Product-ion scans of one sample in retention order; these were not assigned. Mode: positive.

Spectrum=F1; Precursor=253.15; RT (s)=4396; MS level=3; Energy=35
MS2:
(128.8985 21)
(150.9460 100)
(168.8700 33)
(210.0923 49)
(238.1559 84)
$$$$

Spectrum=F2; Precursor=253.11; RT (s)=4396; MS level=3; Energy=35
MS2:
(108.0562 7)
(122.9709 5)
(150.9725 100)
(197.1096 16)
(238.0872 14)
(251.2685 5)
$$$$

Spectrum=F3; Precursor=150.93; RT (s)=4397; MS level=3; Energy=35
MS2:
(123.0255 100)
$$$$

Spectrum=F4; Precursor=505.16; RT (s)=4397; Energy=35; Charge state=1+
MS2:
(253.2136 100)
$$$$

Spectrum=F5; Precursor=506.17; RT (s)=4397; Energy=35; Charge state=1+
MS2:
(253.0855 98)
(254.1959 100)
(447.4494 2)
(461.2714 3)
(470.4788 3)
$$$$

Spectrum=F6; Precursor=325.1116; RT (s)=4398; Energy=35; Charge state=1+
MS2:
(127.0496 2)
(129.1188 2)
(144.8889 4)
(162.9547 9)
(190.0873 2)
(195.2139 2)
(199.1637 5)
(211.0050 5)
(212.1000 3)
(213.0432 5)
(240.9247 4)
(247.1279 4)
(252.9310 13)
(258.9916 13)
(268.1711 100)
(269.2334 90)
(271.0728 29)
(289.0720 76)
(307.0272 29)
$$$$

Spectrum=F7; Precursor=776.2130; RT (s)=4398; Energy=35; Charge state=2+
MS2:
(371.2094 11)
(461.4854 100)
(488.6825 24)
(507.0056 67)
(524.1635 23)
(524.9048 55)
(716.7300 13)
(759.5074 32)
(760.2797 18)
(840.1221 12)
(1461.4941 36)
$$$$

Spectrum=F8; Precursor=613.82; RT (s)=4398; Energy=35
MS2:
(211.0704 3)
(253.1172 2)
(315.1355 14)
(317.2744 3)
(361.0528 100)
(362.2127 8)
(379.2101 6)
(487.6520 6)
(539.2273 3)
(544.4199 5)
(545.8123 4)
(566.9329 20)
(569.2716 3)
(577.5125 2)
(595.0855 13)
(595.8842 18)
$$$$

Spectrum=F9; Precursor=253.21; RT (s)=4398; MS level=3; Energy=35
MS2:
(118.7858 11)
(122.9332 7)
(150.9333 100)
(185.2336 7)
(225.4019 10)
(237.9360 26)
$$$$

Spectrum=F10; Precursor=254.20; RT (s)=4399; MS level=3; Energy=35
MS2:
(151.0721 98)
(151.9458 100)
$$$$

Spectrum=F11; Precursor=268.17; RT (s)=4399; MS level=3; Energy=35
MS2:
(184.0582 3)
(212.0582 100)
(213.1853 3)
(252.1816 4)
$$$$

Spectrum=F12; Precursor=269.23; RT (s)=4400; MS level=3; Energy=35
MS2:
(121.1057 3)
(167.2267 3)
(212.0889 18)
(213.1385 100)
(253.1600 6)
$$$$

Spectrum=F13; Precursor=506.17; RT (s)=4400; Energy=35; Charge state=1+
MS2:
(253.1153 86)
(254.1994 100)
(415.8379 13)
(466.2050 4)
(487.8363 4)
(491.8586 4)
$$$$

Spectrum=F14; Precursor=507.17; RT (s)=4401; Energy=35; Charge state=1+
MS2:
(253.1969 79)
(254.0876 100)
(255.1029 72)
(267.2513 3)
(310.9548 4)
(340.9518 24)
(347.0515 3)
(363.3161 16)
(382.8666 5)
(389.1549 4)
(412.8907 5)
(414.8445 6)
(416.8654 12)
(419.7116 5)
(433.3387 8)
(457.3976 8)
(461.2428 8)
(462.5196 3)
(463.2594 4)
(466.1346 8)
(470.6942 5)
(487.9666 12)
(489.1562 43)
$$$$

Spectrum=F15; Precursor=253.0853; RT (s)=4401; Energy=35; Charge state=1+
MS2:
(78.9456 6)
(108.1442 5)
(128.8283 7)
(129.9922 14)
(151.0587 74)
(151.9709 100)
(152.9345 41)
(154.0627 2)
(168.0963 6)
(169.1244 3)
(170.0356 5)
(180.1873 6)
(182.8918 6)
(183.9767 5)
(194.9882 3)
(197.2289 5)
(198.1665 17)
(199.0908 6)
(207.1043 4)
(209.1107 4)
(209.9752 3)
(211.2503 5)
(225.1169 6)
(226.0550 8)
(237.2728 28)
(238.1842 7)
(239.0563 54)
(240.0702 25)
$$$$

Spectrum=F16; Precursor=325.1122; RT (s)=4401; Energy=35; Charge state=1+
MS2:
(144.9738 4)
(162.9794 10)
(168.8773 4)
(184.1916 2)
(232.8152 2)
(247.0646 5)
(253.0313 7)
(258.7192 18)
(268.2157 43)
(269.2944 53)
(271.1771 19)
(288.8594 100)
(289.9059 3)
(307.1857 13)
$$$$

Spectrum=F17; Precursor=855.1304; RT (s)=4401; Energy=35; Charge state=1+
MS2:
(351.0613 17)
(482.3810 7)
(514.5774 3)
(538.8990 9)
(555.9659 9)
(601.8195 15)
(602.8714 100)
(633.4106 6)
(714.0287 22)
(813.2938 13)
(826.3337 21)
(836.7749 3)
$$$$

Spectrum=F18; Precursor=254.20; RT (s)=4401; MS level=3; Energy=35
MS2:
(119.0996 100)
(180.1702 46)
(236.2569 83)
$$$$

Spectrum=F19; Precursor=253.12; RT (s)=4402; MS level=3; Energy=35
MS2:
(106.9940 41)
(150.8042 100)
(240.7266 24)
$$$$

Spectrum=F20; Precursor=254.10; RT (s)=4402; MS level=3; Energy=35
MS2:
(123.1147 10)
(129.3855 22)
(130.0710 12)
(151.0000 100)
(152.1321 100)
(198.2018 14)
$$$$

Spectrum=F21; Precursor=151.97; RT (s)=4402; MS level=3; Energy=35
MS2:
(95.9451 100)
$$$$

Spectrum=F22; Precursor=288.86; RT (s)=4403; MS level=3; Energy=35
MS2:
(128.8314 41)
(177.1707 52)
(211.0924 39)
(222.8864 29)
(229.1785 100)
(252.9939 39)
(271.2499 23)
$$$$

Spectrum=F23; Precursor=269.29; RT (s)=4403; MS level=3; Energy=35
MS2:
(212.1189 15)
(213.1400 100)
(240.2095 5)
(253.2051 18)
$$$$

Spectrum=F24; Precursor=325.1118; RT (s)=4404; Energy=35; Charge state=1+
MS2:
(126.9674 2)
(144.8737 5)
(162.9477 9)
(193.0476 3)
(213.1440 2)
(216.9930 5)
(229.0989 3)
(241.2688 2)
(247.0974 5)
(253.0695 10)
(268.2354 100)
(269.2307 60)
(271.0313 22)
(279.1038 3)
(288.8164 99)
(307.1363 29)
$$$$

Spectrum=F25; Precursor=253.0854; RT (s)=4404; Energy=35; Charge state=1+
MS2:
(95.1245 3)
(104.0883 8)
(129.0712 12)
(129.9934 9)
(150.9755 70)
(151.9938 100)
(153.0141 40)
(154.1624 11)
(167.1460 9)
(171.1297 5)
(175.0528 2)
(175.9353 5)
(179.1893 4)
(185.9467 10)
(197.0771 3)
(198.1981 11)
(199.2356 4)
(211.1465 8)
(211.8963 4)
(225.0218 5)
(226.0522 22)
(227.0064 3)
(239.1486 33)
(240.1801 8)
(241.1825 2)
$$$$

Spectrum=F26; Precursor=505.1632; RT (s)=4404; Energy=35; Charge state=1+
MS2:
(210.8242 7)
(234.9760 6)
(253.1842 23)
(254.0222 100)
(255.1616 26)
(275.7858 5)
(319.2323 4)
(340.4078 7)
(345.6553 14)
(359.4228 10)
(387.0716 6)
(395.1015 5)
(400.9572 13)
(403.9904 18)
(407.2023 6)
(422.9154 40)
(447.1924 3)
(449.3763 20)
(461.1093 5)
(471.2502 8)
(484.1756 5)
(488.7370 36)
(489.3980 8)
$$$$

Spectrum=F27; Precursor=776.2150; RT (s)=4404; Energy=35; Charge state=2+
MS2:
(495.1359 64)
(525.5368 32)
(655.5412 35)
(709.2481 100)
(759.3926 85)
$$$$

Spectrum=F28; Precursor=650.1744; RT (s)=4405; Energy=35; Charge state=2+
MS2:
(524.1454 100)
$$$$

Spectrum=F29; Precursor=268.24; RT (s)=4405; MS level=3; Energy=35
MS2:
(212.0468 100)
(212.9554 2)
(252.0206 5)
$$$$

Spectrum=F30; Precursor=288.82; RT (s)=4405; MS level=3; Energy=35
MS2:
(167.1084 100)
(177.2383 37)
(229.5344 69)
$$$$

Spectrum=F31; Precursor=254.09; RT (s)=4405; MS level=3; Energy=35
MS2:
(151.0996 100)
(151.9002 50)
(153.1994 17)
(170.1353 16)
(197.7703 22)
(226.2670 43)
(239.1384 48)
(240.2354 84)
$$$$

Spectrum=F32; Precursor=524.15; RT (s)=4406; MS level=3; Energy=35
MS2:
(398.2430 100)
(411.2419 29)
(418.2607 7)
$$$$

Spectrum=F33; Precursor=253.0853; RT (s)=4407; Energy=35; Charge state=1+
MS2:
(92.9832 2)
(107.1359 3)
(121.1223 2)
(130.0347 7)
(151.1030 100)
(151.9216 58)
(153.0081 27)
(154.0051 3)
(168.0962 5)
(169.2209 2)
(170.1011 3)
(179.9380 4)
(181.8742 3)
(183.2299 3)
(184.1127 4)
(186.1865 4)
(191.1560 2)
(197.8609 13)
(208.8907 5)
(226.1063 17)
(227.2540 4)
(238.2441 3)
(239.1433 28)
(240.1756 8)
$$$$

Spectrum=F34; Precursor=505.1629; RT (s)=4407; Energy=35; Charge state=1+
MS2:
(234.0894 11)
(253.2100 46)
(254.0751 75)
(255.2278 30)
(261.1423 6)
(262.7823 8)
(286.8543 4)
(304.0975 6)
(304.9644 3)
(309.2389 5)
(326.2944 6)
(354.8150 10)
(361.1693 8)
(363.4355 11)
(377.7947 3)
(387.0671 10)
(416.8722 12)
(418.6562 8)
(421.2204 7)
(422.3528 10)
(447.0138 47)
(461.0975 8)
(462.1189 10)
(466.8677 9)
(473.0928 15)
(477.2053 30)
(488.8120 100)
(489.6776 15)
$$$$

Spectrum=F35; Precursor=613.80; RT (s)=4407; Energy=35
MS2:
(252.9917 12)
(291.1219 20)
(325.2933 53)
(349.2968 13)
(361.2268 56)
(369.1933 11)
(389.4136 23)
(421.1952 32)
(443.9525 13)
(455.1285 16)
(478.0892 15)
(553.6533 100)
(571.4178 20)
(577.0772 89)
(577.8890 65)
(596.2053 31)
(596.8328 17)
$$$$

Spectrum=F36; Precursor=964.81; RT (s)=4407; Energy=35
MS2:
(680.0178 100)
$$$$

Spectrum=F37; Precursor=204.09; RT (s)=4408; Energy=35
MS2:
(95.8964 12)
(113.9448 68)
(126.0342 18)
(137.9981 39)
(143.9700 9)
(144.9618 3)
(150.0259 13)
(156.0261 33)
(161.9059 5)
(167.9702 100)
(186.0120 46)
$$$$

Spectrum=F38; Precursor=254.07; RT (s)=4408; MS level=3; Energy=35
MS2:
(151.7278 100)
(179.8860 8)
(198.1047 32)
(226.2613 13)
(239.0132 29)
$$$$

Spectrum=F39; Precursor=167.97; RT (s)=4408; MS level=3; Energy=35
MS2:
(109.9449 100)
(121.8730 12)
(124.0520 4)
(126.0060 28)
(127.0694 13)
(138.1243 29)
(140.1585 4)
(149.9995 70)
(161.9139 11)
$$$$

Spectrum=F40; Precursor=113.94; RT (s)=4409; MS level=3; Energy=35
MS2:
(95.9543 100)
$$$$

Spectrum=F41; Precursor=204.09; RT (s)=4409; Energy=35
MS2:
(95.9321 12)
(96.9488 4)
(110.0557 3)
(113.9022 76)
(125.9922 23)
(127.0024 5)
(137.9690 32)
(144.0460 18)
(150.0226 14)
(156.0437 21)
(162.1239 2)
(168.0105 100)
(185.9910 46)
$$$$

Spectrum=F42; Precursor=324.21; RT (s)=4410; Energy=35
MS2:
(212.1065 3)
(268.1472 100)
(306.1187 3)
$$$$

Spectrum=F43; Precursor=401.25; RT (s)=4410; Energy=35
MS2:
(196.9553 5)
(198.8878 4)
(208.2463 6)
(241.2623 4)
(253.2977 13)
(254.9501 20)
(267.2008 6)
(287.0648 8)
(299.1890 15)
(305.0601 22)
(327.3062 4)
(337.1164 8)
(383.2768 100)
(384.2675 6)
$$$$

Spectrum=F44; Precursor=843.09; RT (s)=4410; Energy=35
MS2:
(323.0232 46)
(591.0996 100)
(641.4672 64)
(672.1431 42)
(752.3960 51)
(782.5229 98)
$$$$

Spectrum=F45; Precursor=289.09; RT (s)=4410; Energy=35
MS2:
(126.9681 49)
(145.0989 19)
(163.0583 5)
(173.1452 5)
(179.1202 2)
(199.0678 8)
(207.0053 4)
(217.1137 3)
(235.0978 8)
(247.2281 3)
(253.0237 43)
(259.1329 2)
(271.1057 100)
(280.2905 12)
$$$$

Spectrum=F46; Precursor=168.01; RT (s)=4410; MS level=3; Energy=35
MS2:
(95.8880 9)
(98.0890 15)
(98.8947 12)
(108.1028 15)
(109.9117 53)
(121.9794 3)
(125.8615 45)
(138.1407 18)
(150.0119 100)
$$$$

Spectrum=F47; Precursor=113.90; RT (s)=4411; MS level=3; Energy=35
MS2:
(95.9651 100)
$$$$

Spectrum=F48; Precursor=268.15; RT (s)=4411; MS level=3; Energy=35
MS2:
(184.0883 3)
(212.0383 100)
(252.1761 10)
$$$$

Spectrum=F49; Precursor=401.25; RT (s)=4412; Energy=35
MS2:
(237.1112 8)
(263.2410 3)
(268.8981 3)
(324.2542 7)
(341.2042 6)
(355.2010 6)
(382.6803 11)
(383.2932 100)
$$$$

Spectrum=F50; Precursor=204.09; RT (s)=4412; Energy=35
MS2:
(95.9330 18)
(110.0905 2)
(113.9995 65)
(126.0046 22)
(138.0052 25)
(143.9991 16)
(149.9873 11)
(156.0166 22)
(162.1823 3)
(168.0061 100)
(186.0971 30)
$$$$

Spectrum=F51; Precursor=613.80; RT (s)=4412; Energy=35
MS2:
(179.2070 28)
(231.0358 19)
(235.0704 28)
(282.0954 42)
(307.3343 5)
(314.9622 47)
(338.6879 15)
(352.4144 23)
(360.9747 89)
(362.3956 16)
(378.7618 27)
(395.7565 23)
(415.6682 11)
(420.4703 7)
(452.2993 27)
(456.3912 14)
(468.1625 14)
(493.4323 38)
(497.1280 20)
(519.1351 15)
(535.4085 30)
(537.4012 13)
(548.1235 10)
(553.4493 32)
(567.4847 92)
(568.1031 14)
(595.2550 100)
(596.5436 41)
$$$$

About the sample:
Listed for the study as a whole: food metagenome, blank sample
MS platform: LTQ-FT (Thermo Fisher Scientific)
Sample: food: Honey; organism: food metagenome
Title: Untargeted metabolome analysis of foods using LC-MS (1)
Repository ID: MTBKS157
